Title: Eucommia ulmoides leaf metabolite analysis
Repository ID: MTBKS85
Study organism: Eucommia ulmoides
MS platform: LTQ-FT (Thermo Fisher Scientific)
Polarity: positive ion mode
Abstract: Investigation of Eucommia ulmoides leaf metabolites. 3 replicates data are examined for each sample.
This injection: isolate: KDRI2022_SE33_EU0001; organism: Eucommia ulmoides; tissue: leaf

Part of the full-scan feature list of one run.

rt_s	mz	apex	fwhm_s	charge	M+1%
108	810.417	2.2e4	13	2	94
218	810.417	4.4e4	14	2	92
218	610.286	3.0e4	14	1	19
218	810.402	1.4e4	14	2	80
307	280.988	4.6e4	6	-	-
307	296.971	4.6e4	8	-	-
307	208.038	3.2e4	11	-	-
307	308.001	2.3e4	9	-	-
308	267.013	7.9e4	11	-	-
310	208.036	3.0e4	11	-	-
312	208.039	6.5e4	11	-	-
312	265.011	4.2e4	11	1	30
312	359.764	2.0e4	15	-	-
313	213.018	4.9e4	7	-	-
313	295.969	3.7e4	10	-	-
313	213.015	1.6e4	11	-	-
313	610.258	1.5e4	16	-	-
315	213.018	3.8e4	7	-	-
319	380.032	2.2e4	5	-	-
321	235.181	3.8e4	21	-	-
321	308.001	3.3e4	11	-	-
321	376.029	1.9e4	16	-	-
321	378.025	1.5e4	16	-	-
322	260.001	1.9e4	6	-	-
323	249.206	2.3e4	5	-	-
323	244.024	2.3e4	7	-	-
325	376.038	6.6e4	18	1	22
325	1101.697	3.2e4	8	1	74
325	810.918	2.2e4	21	-	-
327	380.032	2.1e4	11	-	-
327	235.177	1.9e4	17	-	-
330	287.162	6.5e4	6	-	-
330	212.842	2.1e4	6	-	-
330	607.266	1.4e4	9	1	54
331	1139.654	7.3e4	12	1	76
331	374.808	5.9e4	5	-	-
331	548.688	5.2e4	8	-	-
331	296.804	4.5e4	6	-	-
331	632.650	4.4e4	6	-	-
331	716.611	3.5e4	6	-	-
331	550.687	2.7e4	6	-	-
331	718.609	2.6e4	6	-	-
331	287.156	1.7e4	11	-	-
333	376.806	2.4e4	6	-	-
333	634.648	2.2e4	6	-	-
333	680.931	1.9e4	6	-	-
333	647.237	1.8e4	17	-	-
333	802.570	1.6e4	13	-	-
334	420.910	1.9e4	10	-	-
334	273.136	1.7e4	11	-	-
334	292.839	1.7e4	6	-	-
334	336.949	1.4e4	10	-	-
334	539.575	1.4e4	8	-	-
336	710.751	2.4e4	5	-	-
336	504.872	2.1e4	6	-	-
336	542.828	1.7e4	6	-	-
336	794.713	1.6e4	8	-	-
336	838.595	1.5e4	6	-	-
337	292.846	6.4e4	10	-	-
337	668.674	2.7e4	8	-	-
337	752.636	2.5e4	8	-	-
337	922.557	1.6e4	6	-	-
341	716.622	7.9e4	8	-	-
341	884.544	7.2e4	9	-	-
341	800.584	6.5e4	6	-	-
341	632.659	6.4e4	8	-	-
341	968.506	6.1e4	8	-	-
341	596.701	5.9e4	5	-	-
341	718.619	5.5e4	8	-	-
341	548.698	4.8e4	6	-	-
341	886.543	4.6e4	8	-	-
341	1054.466	4.6e4	8	-	-
341	680.663	4.4e4	6	-	-
341	466.735	4.3e4	5	-	-
341	802.581	4.1e4	6	-	-
341	970.504	3.9e4	6	-	-
341	634.657	3.1e4	8	-	-
341	1138.427	3.1e4	8	-	-
341	764.625	2.7e4	6	-	-
341	672.656	2.2e4	13	-	-
341	1136.429	2.1e4	8	-	-
341	756.618	2.0e4	8	1	75
341	800.569	1.8e4	8	-	-
341	972.505	1.8e4	8	-	-
341	800.539	1.7e4	11	-	-
341	884.490	1.6e4	13	-	-
341	716.587	1.6e4	6	-	-
341	376.038	1.6e4	14	-	-
341	841.578	1.6e4	11	-	-
342	678.665	6.6e4	8	-	-
342	510.742	4.9e4	6	-	-
342	1052.466	4.0e4	11	-	-
342	630.677	2.9e4	13	-	-
342	713.639	2.5e4	8	1	73
342	671.657	1.8e4	8	-	-
342	846.589	1.7e4	6	-	-
342	883.560	1.6e4	6	-	-
342	848.587	1.5e4	6	-	-
342	1056.466	1.5e4	6	-	-
342	594.679	1.4e4	8	-	-
344	629.676	2.1e4	13	-	-
344	292.842	1.9e4	14	-	-
344	673.656	1.6e4	8	-	-
345	585.711	2.2e4	17	1	46
347	627.690	2.4e4	9	-	-
347	753.635	2.4e4	9	1	61
347	1050.499	2.0e4	9	-	-
347	836.598	1.6e4	9	-	-
347	269.803	1.6e4	21	-	-
347	882.559	1.6e4	11	-	-
347	962.478	1.5e4	9	-	-
348	962.540	7.3e4	9	1	26
348	374.799	7.1e4	17	-	-
348	1046.501	7.0e4	11	-	-
348	1048.499	6.1e4	8	-	-
348	714.651	5.7e4	9	-	-
348	542.712	5.7e4	11	-	-
348	710.621	5.6e4	11	-	-
348	458.756	5.5e4	11	-	-
348	290.844	5.5e4	18	-	-
348	206.884	5.3e4	19	-	-
348	630.690	5.2e4	9	-	-
348	794.575	5.0e4	9	-	-
348	794.601	4.7e4	9	-	-
348	712.640	4.6e4	11	-	-
348	710.642	4.4e4	9	-	-
348	546.728	4.4e4	11	-	-
348	667.720	4.0e4	6	-	-
348	796.572	3.9e4	9	-	-
348	544.710	3.8e4	11	-	-
348	796.600	3.7e4	9	-	-
348	292.839	3.6e4	9	-	-
348	966.537	3.6e4	9	-	-
348	1130.463	3.5e4	9	-	-
348	878.528	3.4e4	11	-	-
348	674.744	3.4e4	8	-	-
348	712.619	3.3e4	9	-	-
348	751.682	3.2e4	6	-	-
348	717.724	3.1e4	6	-	-
348	837.597	3.0e4	11	-	-
348	628.664	3.0e4	9	-	-
348	849.737	3.0e4	6	-	-
348	669.673	2.9e4	9	-	-
348	208.884	2.8e4	20	-	-
348	632.763	2.7e4	8	-	-
348	460.754	2.6e4	12	-	-
348	1132.461	2.5e4	11	-	-
348	878.560	2.5e4	9	-	-
348	759.706	2.5e4	8	-	-
348	462.767	2.4e4	8	-	-
348	376.797	2.4e4	12	-	-
348	880.558	2.3e4	11	-	-
348	880.523	2.3e4	11	-	-
348	670.673	2.2e4	8	-	-
348	359.742	1.9e4	25	-	-
348	539.630	1.8e4	12	-	-
348	891.719	1.8e4	8	-	-
348	919.605	1.8e4	8	-	-
348	964.516	1.7e4	16	-	-
348	680.815	1.7e4	8	-	-
348	378.805	1.7e4	12	-	-
348	1216.422	1.6e4	6	-	-
348	806.757	1.5e4	6	-	-
348	1046.428	1.5e4	6	-	-
348	964.476	1.5e4	11	-	-
348	219.026	1.4e4	6	-	-
348	758.707	1.4e4	8	-	-
350	206.883	5.7e4	20	-	-
350	882.575	4.3e4	9	-	-
350	798.613	4.3e4	9	-	-
350	542.724	3.0e4	11	-	-
350	626.707	2.9e4	9	-	-
350	374.814	2.8e4	17	-	-
350	626.683	2.5e4	14	-	-
350	542.742	2.4e4	9	-	-
350	835.645	2.2e4	6	-	-
350	694.682	1.8e4	8	-	-
350	710.671	1.5e4	14	-	-
352	302.982	3.3e4	12	-	-
352	499.797	2.4e4	7	-	-
352	610.719	1.7e4	7	-	-
352	526.758	1.7e4	8	-	-
353	287.162	4.3e4	6	-	-
353	381.079	3.3e4	7	1	28
353	378.035	2.7e4	6	-	-
353	304.986	1.9e4	7	-	-
359	383.095	3.3e4	5	-	-
359	279.042	3.1e4	5	-	-
359	279.045	1.9e4	7	-	-
359	308.001	1.6e4	12	-	-
361	543.113	1.7e4	11	-	-
361	557.112	1.4e4	11	-	-
363	652.202	2.3e4	10	-	-
363	652.219	1.9e4	10	-	-
363	666.209	1.6e4	10	-	-
365	376.038	4.3e4	15	-	-
365	258.110	3.4e4	8	-	-
365	455.102	2.7e4	10	-	-
365	564.192	2.1e4	8	1	36
365	490.161	1.5e4	16	-	-
365	249.037	1.5e4	15	-	-
365	309.998	1.3e4	15	-	-
367	439.143	6.3e4	8	-	-
367	378.035	3.6e4	13	-	-
367	620.204	1.7e4	12	-	-
369	383.085	1.5e4	12	-	-
371	367.121	4.3e4	10	-	-
371	345.139	2.0e4	10	-	-
371	709.238	1.6e4	12	-	-
373	462.168	4.9e4	9	1	21
373	462.177	4.7e4	9	1	15
373	681.243	2.1e4	9	-	-
373	697.217	1.8e4	9	-	-
373	448.166	1.7e4	9	-	-
375	667.206	6.6e4	7	-	-
375	353.076	5.9e4	8	-	-
375	353.081	5.2e4	10	-	-
375	332.148	4.5e4	8	-	-
375	337.103	4.3e4	8	-	-
375	204.084	3.7e4	10	-	-
375	204.085	3.3e4	12	-	-
375	337.108	3.2e4	7	-	-
375	491.163	1.9e4	9	-	-
376	315.129	6.4e4	10	-	-
376	629.250	6.4e4	8	-	-
376	302.144	2.0e4	4	-	-
376	369.121	1.4e4	6	-	-
377	679.227	6.4e4	10	-	-
377	323.074	5.3e4	7	-	-
377	307.100	5.1e4	4	-	-
377	695.202	4.9e4	10	-	-
377	674.272	4.6e4	6	-	-
377	235.181	4.0e4	12	-	-
377	308.001	2.9e4	19	-	-
377	609.256	2.5e4	23	-	-
377	657.245	2.3e4	10	-	-
377	505.160	1.6e4	11	-	-
377	679.196	1.3e4	8	-	-
379	376.038	7.8e4	15	1	20
379	302.145	6.3e4	5	-	-
379	366.108	3.0e4	5	-	-
379	309.998	3.0e4	15	-	-
379	235.177	2.6e4	13	-	-
379	235.179	2.0e4	11	-	-
379	380.032	1.9e4	15	-	-
379	302.138	1.5e4	7	-	-
380	723.196	8.0e4	8	1	32
380	488.198	5.8e4	6	-	-
380	702.235	4.8e4	6	-	-
380	702.255	3.9e4	6	-	-
380	704.214	2.4e4	6	-	-
380	343.123	2.3e4	13	-	-
380	593.193	2.2e4	6	-	-
382	381.084	3.6e4	16	1	16
382	361.150	1.4e4	18	-	-
383	432.208	1.7e4	9	-	-
383	347.095	1.6e4	6	-	-
383	503.209	1.6e4	9	-	-
385	707.210	3.7e4	20	-	-
385	686.244	1.5e4	16	-	-
386	365.102	4.2e4	14	-	-
386	847.294	1.9e4	16	-	-
386	343.116	1.6e4	14	-	-
386	289.092	1.6e4	11	-	-
388	343.124	7.3e4	14	1	14
388	504.193	6.2e4	12	1	19
388	505.177	4.9e4	14	1	23
388	707.189	4.6e4	21	1	22
388	509.148	4.2e4	12	1	17
388	667.230	3.7e4	14	1	26
388	325.110	3.7e4	14	1	23
388	525.122	2.8e4	12	-	-
388	347.095	2.5e4	6	-	-
388	666.246	2.1e4	12	1	41
388	342.132	1.9e4	12	-	-
388	649.191	1.6e4	16	1	42
388	388.182	1.6e4	9	-	-
388	811.272	1.5e4	14	-	-
389	684.257	4.4e4	12	1	25
389	671.201	3.0e4	12	1	23
389	523.187	2.4e4	16	1	26
389	1026.374	1.9e4	16	-	-
389	846.311	1.4e4	14	1	32
391	376.038	7.7e4	7	-	-
391	685.241	7.7e4	18	-	-
391	703.271	5.3e4	13	1	23
391	1027.357	3.6e4	18	1	42
391	1386.501	3.4e4	9	1	46
391	689.212	3.4e4	12	-	-
391	705.186	2.6e4	18	-	-
391	522.185	2.4e4	18	-	-
391	522.195	2.1e4	18	-	-
391	1031.329	2.0e4	10	-	-
391	1044.313	1.6e4	12	1	48
391	1206.437	1.6e4	18	1	59
391	864.321	1.4e4	21	-	-
391	851.265	1.3e4	18	-	-
393	322.150	2.4e4	6	-	-
393	1044.354	1.6e4	10	-	-
395	1049.339	4.6e4	14	1	39
395	1065.314	3.2e4	10	1	32
395	869.276	2.1e4	10	-	-
395	1391.455	1.5e4	9	1	79
395	379.039	1.3e4	20	1	16
397	704.214	3.7e4	14	2	54
397	875.273	2.7e4	12	2	74
397	1046.331	2.3e4	10	2	77
397	386.166	1.9e4	13	-	-
397	1101.697	1.4e4	30	-	-
397	1217.389	1.3e4	10	2	87
398	533.155	3.6e4	16	2	40
398	385.124	3.3e4	11	-	-
398	234.097	2.9e4	11	-	-
401	407.116	1.9e4	14	-	-
401	554.161	1.6e4	11	-	-
403	404.108	2.7e4	15	-	-
403	500.140	2.1e4	9	-	-
403	479.134	2.0e4	14	-	-
405	299.134	2.9e4	11	-	-
405	256.079	1.5e4	19	-	-
407	688.288	4.7e4	10	-	-
407	372.150	3.6e4	8	-	-
407	316.160	3.5e4	12	-	-
407	663.232	3.4e4	10	-	-
407	242.087	3.0e4	14	-	-
407	627.271	2.6e4	8	-	-
407	526.166	1.8e4	6	-	-
407	337.090	1.6e4	15	-	-
407	288.069	1.5e4	12	-	-
407	697.224	1.4e4	6	-	-
407	693.211	1.4e4	8	-	-
409	633.185	5.2e4	10	-	-
409	286.113	4.9e4	8	-	-
409	308.001	4.1e4	20	-	-
409	628.230	3.8e4	8	-	-
409	247.043	3.5e4	12	-	-
409	679.264	3.5e4	8	-	-
409	263.017	3.3e4	8	-	-
409	346.163	3.2e4	8	-	-
409	609.256	3.2e4	18	-	-
409	351.118	3.0e4	8	-	-
409	377.106	3.0e4	8	-	-
409	291.069	2.9e4	8	-	-
409	471.096	2.2e4	10	-	-
409	346.168	1.7e4	15	-	-
412	367.100	3.2e4	8	-	-
412	243.098	2.4e4	8	-	-
412	307.043	2.3e4	8	-	-
412	522.203	2.2e4	10	-	-
412	233.062	1.9e4	8	-	-
414	233.059	2.5e4	8	-	-
414	495.133	2.4e4	14	-	-
416	321.116	4.9e4	18	-	-
416	235.181	4.5e4	20	-	-
416	330.140	2.2e4	10	-	-
417	377.041	1.4e4	19	-	-
419	485.182	7.5e4	6	-	-
419	867.293	5.3e4	9	-	-
421	522.194	6.5e4	9	-	-
421	867.261	3.4e4	9	-	-
421	587.207	1.3e4	8	-	-
423	512.170	6.4e4	6	-	-
423	573.214	5.6e4	9	-	-
423	308.091	4.5e4	6	-	-
423	584.231	4.4e4	6	-	-
423	599.170	4.1e4	6	-	-
423	555.204	3.5e4	10	-	-
423	559.244	2.5e4	8	-	-
423	597.214	1.7e4	11	-	-
425	640.256	3.8e4	8	-	-
425	667.257	3.4e4	8	-	-
425	340.124	2.2e4	9	-	-
425	283.139	2.1e4	10	-	-
427	261.095	3.0e4	12	-	-
427	494.133	2.0e4	7	-	-
427	356.119	1.4e4	9	-	-
429	309.998	3.3e4	12	-	-
429	609.272	2.3e4	289	-	-
429	345.079	1.6e4	9	-	-
429	610.260	1.5e4	392	-	-
431	368.191	3.9e4	5	-	-
431	365.105	2.6e4	8	-	-
434	374.150	1.9e4	6	-	-
435	611.241	3.0e4	15	1	35
435	633.248	2.3e4	13	-	-
438	373.143	4.4e4	20	-	-
438	365.106	2.9e4	9	-	-
438	360.150	2.8e4	42	-	-
438	715.264	2.1e4	20	-	-
438	333.155	2.0e4	16	1	21
438	739.280	1.9e4	11	1	36
440	351.165	7.5e4	19	1	18
440	235.181	7.1e4	44	-	-
440	701.324	6.7e4	15	1	28
440	389.121	6.6e4	18	-	-
440	373.138	6.2e4	20	1	13
440	380.032	3.7e4	23	-	-
440	718.350	3.4e4	16	1	27
440	523.134	3.3e4	16	-	-
440	368.182	2.9e4	18	1	17
